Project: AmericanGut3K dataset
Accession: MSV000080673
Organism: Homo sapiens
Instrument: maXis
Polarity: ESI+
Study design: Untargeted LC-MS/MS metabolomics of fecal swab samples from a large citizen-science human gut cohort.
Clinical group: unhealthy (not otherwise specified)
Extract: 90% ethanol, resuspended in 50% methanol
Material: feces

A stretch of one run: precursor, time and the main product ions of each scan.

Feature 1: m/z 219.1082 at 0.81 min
ProductMz, RelativeIntensity
217.104, 100
90.057, 41
219.108, 34
168.926, 10
162.927, 8
215.059, 8
95.089, 7
111.046, 7
120.086, 6
184.102, 6
194.937, 6
177.017, 6
98.023, 5
103.080, 5

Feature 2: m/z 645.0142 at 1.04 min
ProductMz, RelativeIntensity
645.017, 100
583.096, 60
161.136, 57
190.066, 57
613.185, 57
456.999, 52
406.927, 48
540.136, 48
607.406, 48
617.985, 48
348.905, 47
283.962, 43
440.685, 43
223.989, 41

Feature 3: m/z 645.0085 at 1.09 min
ProductMz, RelativeIntensity
572.808, 100
412.428, 89
171.008, 86
535.547, 86
595.054, 83
625.911, 77
343.097, 74
514.613, 74
562.290, 74
622.030, 71
497.202, 66
506.005, 63
513.427, 63
542.934, 63

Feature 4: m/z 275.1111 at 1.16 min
ProductMz, RelativeIntensity
275.111, 100
259.115, 15
216.970, 10
233.078, 10
204.977, 8
257.902, 8
144.924, 7
231.090, 7
201.920, 6
271.917, 5

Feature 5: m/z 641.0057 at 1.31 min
ProductMz, RelativeIntensity
641.013, 100
495.041, 55
218.829, 54
333.925, 52
495.797, 49
212.914, 46
576.212, 46
374.051, 43
517.521, 42
622.361, 42
249.079, 41
164.867, 39
291.924, 39
584.291, 38

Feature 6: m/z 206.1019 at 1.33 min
ProductMz, RelativeIntensity
188.072, 100
146.062, 27
143.075, 19
144.079, 17
189.069, 14
115.052, 13
133.082, 9
132.086, 8
145.086, 6
113.961, 6
145.974, 6
164.948, 6
159.073, 5
162.007, 5

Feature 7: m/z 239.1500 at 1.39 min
ProductMz, RelativeIntensity
89.060, 100
239.151, 75
133.087, 41
177.109, 9
90.062, 6
181.191, 6
195.135, 6
99.041, 6
202.989, 6
207.990, 6
108.075, 5
234.926, 5

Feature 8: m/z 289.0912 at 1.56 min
ProductMz, RelativeIntensity
289.090, 100
231.080, 7
207.057, 4
206.104, 3
219.899, 3
200.112, 3
147.894, 2
195.055, 2
261.018, 2
239.080, 2
227.894, 2
221.070, 2
139.004, 2
248.897, 2

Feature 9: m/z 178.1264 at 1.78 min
ProductMz, RelativeIntensity
178.124, 100
119.049, 25
149.013, 17
168.052, 9
158.961, 6

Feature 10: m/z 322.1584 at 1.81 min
ProductMz, RelativeIntensity
303.143, 100
322.155, 24
304.145, 11
182.083, 7
133.084, 7
304.100, 5
215.034, 5
195.063, 4

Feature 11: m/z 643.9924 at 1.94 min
ProductMz, RelativeIntensity
641.009, 100
407.748, 65
451.484, 55
334.163, 48
437.237, 47
641.490, 45
328.939, 43
460.966, 43
599.919, 43
404.817, 42
612.917, 42
594.388, 40
562.015, 38
519.996, 37

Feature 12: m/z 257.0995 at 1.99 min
ProductMz, RelativeIntensity
257.102, 100
75.047, 10
185.874, 10
142.055, 9
196.098, 8
125.063, 7
220.061, 7
132.107, 7
238.054, 7
140.071, 7
190.965, 7
255.080, 6
214.910, 4

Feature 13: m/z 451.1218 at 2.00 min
ProductMz, RelativeIntensity
451.123, 100
124.072, 14
167.025, 13
142.941, 12
246.098, 12
411.174, 11
306.198, 10
157.104, 10
215.094, 9
308.139, 9
193.046, 8
270.051, 8
403.075, 8
448.180, 8

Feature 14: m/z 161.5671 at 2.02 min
ProductMz, RelativeIntensity
139.052, 100
148.058, 57
135.048, 31
119.001, 30
126.044, 23
147.023, 18
100.988, 16
97.009, 15
125.034, 15
155.024, 12
115.085, 12
157.020, 11
104.033, 11
116.967, 10

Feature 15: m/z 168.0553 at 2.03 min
ProductMz, RelativeIntensity
168.055, 100
102.970, 11
84.957, 9
147.042, 8
133.035, 8
113.021, 7
135.051, 7
119.002, 6
126.043, 5
116.966, 4
125.983, 3

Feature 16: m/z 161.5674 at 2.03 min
ProductMz, RelativeIntensity
148.058, 100
139.053, 75
126.046, 48
100.991, 16
155.029, 11
145.016, 10
100.029, 10
113.036, 9
104.034, 9
143.002, 8
118.997, 8
116.969, 6
144.984, 6
115.074, 6

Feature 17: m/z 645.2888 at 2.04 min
ProductMz, RelativeIntensity
305.157, 100
363.116, 25
306.163, 23
305.107, 9
422.068, 8
552.448, 8
365.112, 7
569.907, 7
287.140, 7
578.212, 7
569.646, 7
212.995, 7
402.988, 7
179.085, 6

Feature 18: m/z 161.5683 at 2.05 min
ProductMz, RelativeIntensity
139.053, 100
148.057, 68
126.045, 55
100.993, 22
139.983, 17
100.028, 16
135.052, 14
145.015, 14
124.993, 13
137.009, 13
104.032, 8
118.043, 7
155.979, 7
152.057, 7

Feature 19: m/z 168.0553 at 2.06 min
ProductMz, RelativeIntensity
168.055, 100
139.053, 12
148.057, 7
126.046, 6
135.050, 3
84.956, 2
146.043, 2
155.052, 2
133.983, 2
163.030, 2
151.097, 2
113.040, 2
147.040, 1
137.019, 1

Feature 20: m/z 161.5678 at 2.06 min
ProductMz, RelativeIntensity
126.045, 100
148.055, 92
139.053, 63
113.033, 24
135.048, 20
82.020, 17
122.042, 17
134.986, 17
147.054, 14
139.978, 11

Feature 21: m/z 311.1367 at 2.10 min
ProductMz, RelativeIntensity
103.040, 100
309.177, 23
297.155, 23
133.089, 15
265.128, 12
252.998, 10
87.046, 10
226.026, 9
235.124, 9
148.109, 9
147.064, 8
176.109, 8
83.048, 7
194.904, 7

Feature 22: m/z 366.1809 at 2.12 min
ProductMz, RelativeIntensity
347.168, 100
366.181, 31
348.171, 30
321.152, 13
347.130, 9
299.048, 9
84.959, 8
234.994, 8
340.893, 7
211.030, 7
275.159, 6
99.045, 6
254.930, 6
255.077, 6

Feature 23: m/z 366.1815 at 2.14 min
ProductMz, RelativeIntensity
347.167, 100
366.183, 34
348.168, 11
316.135, 8
189.058, 8
245.073, 7
257.094, 7
345.804, 7
344.037, 6
219.050, 6
322.118, 6
360.922, 6
291.009, 6
340.223, 6

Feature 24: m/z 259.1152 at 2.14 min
ProductMz, RelativeIntensity
259.115, 100
144.076, 9
205.080, 8
99.040, 7
241.108, 7
238.905, 6
148.942, 6
165.068, 5
232.916, 5
204.977, 5
215.057, 5
135.118, 5
218.939, 4

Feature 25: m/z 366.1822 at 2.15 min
ProductMz, RelativeIntensity
347.170, 100
366.183, 57
348.170, 26
245.958, 14
251.120, 13
240.002, 11
260.955, 11
166.087, 11
325.014, 11
333.149, 11
128.055, 10
251.078, 10
331.099, 10
218.928, 10

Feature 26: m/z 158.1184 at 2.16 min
ProductMz, RelativeIntensity
158.119, 100
106.992, 12
125.001, 11
128.953, 6
153.959, 5
78.998, 4
83.053, 4
131.049, 4
116.976, 4
136.032, 3
98.066, 3
131.972, 3
148.976, 3
74.925, 2

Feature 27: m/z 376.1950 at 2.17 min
ProductMz, RelativeIntensity
376.194, 100
176.083, 16
360.995, 15
211.011, 15
361.144, 15
149.012, 14
99.986, 14
200.067, 14
134.995, 13
374.247, 13
322.046, 13
103.039, 12
324.960, 12
343.852, 12

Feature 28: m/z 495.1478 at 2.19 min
ProductMz, RelativeIntensity
495.148, 100
375.198, 13
493.131, 6
173.137, 4
396.159, 4
130.067, 4
451.066, 4
180.887, 4
476.682, 4
243.020, 4
244.024, 4
225.113, 3
375.095, 3
492.236, 3

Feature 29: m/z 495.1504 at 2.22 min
ProductMz, RelativeIntensity
495.147, 100
213.938, 9
493.170, 8
415.202, 6
375.209, 4
226.890, 4
309.128, 4
357.129, 4
414.171, 4
173.043, 4
397.053, 3
427.973, 3
487.734, 3
99.989, 3

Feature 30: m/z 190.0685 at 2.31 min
ProductMz, RelativeIntensity
190.069, 100
161.066, 32
139.051, 28
163.027, 10
161.043, 8
168.056, 6
144.045, 6
145.027, 6
169.063, 6
148.057, 5
181.040, 5
150.093, 5
169.000, 5
113.037, 5

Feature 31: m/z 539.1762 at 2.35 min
ProductMz, RelativeIntensity
539.174, 100
419.230, 16
439.241, 4
420.224, 3
437.236, 3
438.246, 2
200.066, 2
340.109, 2
156.063, 2
306.068, 2
255.072, 2
269.050, 2
315.168, 2
261.091, 2

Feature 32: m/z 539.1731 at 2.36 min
ProductMz, RelativeIntensity
539.175, 100
419.226, 10
420.233, 6
537.163, 3
439.243, 3
437.231, 2
494.602, 2
370.994, 2
446.435, 2
459.219, 2
200.145, 2
142.943, 2
457.196, 2
239.088, 2

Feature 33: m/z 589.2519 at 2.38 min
ProductMz, RelativeIntensity
589.261, 100
349.178, 18
437.233, 16
411.135, 15
393.209, 13
406.972, 11
164.054, 9
199.856, 9
395.150, 9
344.140, 9
214.099, 9
433.219, 9
481.256, 9
559.196, 9

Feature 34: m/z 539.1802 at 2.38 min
ProductMz, RelativeIntensity
539.173, 100
271.032, 27
156.011, 10
419.229, 8
273.050, 7
437.229, 7
407.979, 5
272.035, 5
459.217, 5
384.114, 4
439.238, 4
269.175, 4
293.191, 3
345.005, 3

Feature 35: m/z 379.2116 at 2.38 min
ProductMz, RelativeIntensity
349.183, 100
347.165, 65
359.098, 62
180.006, 58
353.938, 58
227.141, 49
273.101, 47
355.035, 47
247.111, 44
268.940, 44
191.032, 42
367.008, 42
230.934, 40
301.112, 40

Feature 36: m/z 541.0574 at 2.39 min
ProductMz, RelativeIntensity
271.034, 100
156.013, 67
539.178, 21
272.033, 15
273.028, 9
157.016, 5
419.227, 5
116.028, 4
108.038, 4

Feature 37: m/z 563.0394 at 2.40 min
ProductMz, RelativeIntensity
293.014, 100
294.020, 13
295.014, 12
271.037, 6
156.013, 6
311.029, 5

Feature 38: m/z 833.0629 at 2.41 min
ProductMz, RelativeIntensity
293.014, 100
563.034, 12
294.018, 12
295.013, 10
565.028, 5
311.018, 5

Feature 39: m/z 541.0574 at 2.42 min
ProductMz, RelativeIntensity
271.032, 100
156.012, 73
272.036, 19
273.028, 8
108.045, 7
157.015, 6

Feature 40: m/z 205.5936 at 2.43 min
ProductMz, RelativeIntensity
183.078, 100
161.066, 85
163.028, 39
126.046, 20
145.018, 20
139.055, 15
124.990, 11
181.034, 11
84.081, 6
197.061, 6
196.089, 5
148.055, 5
189.027, 5
148.088, 4

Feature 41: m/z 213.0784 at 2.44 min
ProductMz, RelativeIntensity
213.079, 100
161.064, 53
147.038, 33
183.080, 32
139.053, 27
126.044, 23
117.040, 17
191.065, 16
190.070, 15
163.030, 14
174.073, 12
184.079, 12
162.069, 12
89.062, 11

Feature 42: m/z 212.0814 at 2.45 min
ProductMz, RelativeIntensity
212.082, 100
183.080, 27
139.052, 12
161.066, 12
163.030, 7
155.049, 5
181.064, 5
148.056, 4
152.057, 4
126.043, 4
146.045, 4
174.075, 3
160.052, 3
130.044, 3

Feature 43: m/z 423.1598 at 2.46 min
ProductMz, RelativeIntensity
421.169, 100
423.160, 39
363.165, 11

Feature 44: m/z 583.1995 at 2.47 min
ProductMz, RelativeIntensity
583.202, 100
463.254, 15
483.268, 6
481.267, 5
464.265, 4
581.190, 3
142.930, 2
558.025, 2
503.206, 2
553.104, 2
567.275, 2
348.031, 2
371.236, 2
349.197, 2

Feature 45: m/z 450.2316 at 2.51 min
ProductMz, RelativeIntensity
435.223, 100
407.188, 45
274.130, 35
302.340, 35
423.996, 34
264.125, 30
303.047, 30
416.188, 29
160.097, 28
177.105, 27
166.049, 26
233.101, 26
349.176, 26
365.058, 26

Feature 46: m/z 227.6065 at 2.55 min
ProductMz, RelativeIntensity
205.093, 100
183.079, 59
161.066, 58
207.054, 51
163.029, 29
139.051, 21
145.017, 21
148.058, 11
225.065, 10
206.096, 8
181.038, 8
196.088, 6
162.070, 6
174.075, 6

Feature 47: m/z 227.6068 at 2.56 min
ProductMz, RelativeIntensity
205.092, 100
183.078, 55
161.066, 45
207.055, 40
189.045, 20
163.027, 19
174.073, 17
181.042, 15
145.019, 11
126.042, 11
139.052, 10
89.059, 9
225.067, 8
148.058, 6

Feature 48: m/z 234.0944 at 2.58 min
ProductMz, RelativeIntensity
234.094, 100
161.067, 24
205.091, 24
183.078, 20
148.062, 8
152.063, 8
139.056, 8
207.051, 8
146.046, 7
147.039, 6
163.029, 5
134.028, 5
177.043, 5
182.060, 5

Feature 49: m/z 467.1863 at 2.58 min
ProductMz, RelativeIntensity
467.187, 100
465.194, 97
407.192, 20
349.184, 4

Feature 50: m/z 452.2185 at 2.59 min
ProductMz, RelativeIntensity
452.219, 100
393.210, 47
394.211, 6

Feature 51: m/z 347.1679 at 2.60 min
ProductMz, RelativeIntensity
347.168, 100
304.119, 4
121.050, 4
157.083, 4
123.118, 3
207.054, 3
221.012, 3
151.108, 3
130.007, 3
181.125, 3
345.119, 3
198.095, 3
285.071, 3
345.086, 3

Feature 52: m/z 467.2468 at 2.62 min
ProductMz, RelativeIntensity
465.193, 100
467.248, 70
407.183, 13
372.851, 4

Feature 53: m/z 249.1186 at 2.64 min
ProductMz, RelativeIntensity
249.118, 100
227.106, 17
205.092, 13
207.055, 10
183.078, 9
161.067, 5
189.045, 5
233.072, 4
163.028, 4
145.020, 3
181.038, 3
196.088, 2
152.061, 2
228.112, 2

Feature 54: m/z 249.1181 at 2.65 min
ProductMz, RelativeIntensity
249.118, 100
227.106, 18
205.092, 9
207.056, 8
161.066, 6
233.071, 6
183.078, 6
163.030, 4
189.044, 3
225.064, 3
145.018, 3
174.072, 2
181.040, 1
228.106, 1

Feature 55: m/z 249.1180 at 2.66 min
ProductMz, RelativeIntensity
249.118, 100
227.106, 13
207.056, 6
161.065, 6
205.093, 5
233.067, 4
163.028, 4
181.040, 3
183.079, 3
189.042, 2
145.017, 2
139.055, 2
196.087, 1
225.061, 1

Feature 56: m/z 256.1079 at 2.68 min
ProductMz, RelativeIntensity
256.108, 100
161.065, 18
205.091, 13
227.102, 7
207.054, 6
147.038, 5
159.052, 5
182.061, 5
225.091, 5
116.020, 4
234.096, 4
177.046, 4
108.953, 4
249.045, 4

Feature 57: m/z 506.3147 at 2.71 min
ProductMz, RelativeIntensity
451.215, 100
103.038, 92
504.263, 69
133.087, 30
487.234, 29
371.233, 27
87.045, 25
235.120, 23
177.114, 18
393.206, 15
452.221, 15
131.071, 13
506.311, 13
441.242, 12

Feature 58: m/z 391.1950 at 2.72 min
ProductMz, RelativeIntensity
391.194, 100
389.178, 19
89.060, 3
187.063, 2
237.078, 2
156.008, 1
287.133, 1
225.065, 1
331.143, 1
220.096, 1
286.123, 1
289.801, 1
309.217, 1
382.050, 1

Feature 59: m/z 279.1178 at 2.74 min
ProductMz, RelativeIntensity
279.118, 100
147.038, 50
160.047, 37
182.059, 30
204.074, 27
205.016, 17
89.059, 16
179.003, 15
226.086, 11
138.035, 10
249.045, 10
132.958, 9
275.060, 9
158.977, 8

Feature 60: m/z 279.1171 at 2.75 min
ProductMz, RelativeIntensity
279.117, 100
138.035, 60
147.038, 44
204.074, 44
160.048, 40
205.016, 36
182.061, 35
179.001, 29
146.042, 27
161.064, 26
248.030, 22
134.974, 21
196.089, 21
235.087, 20
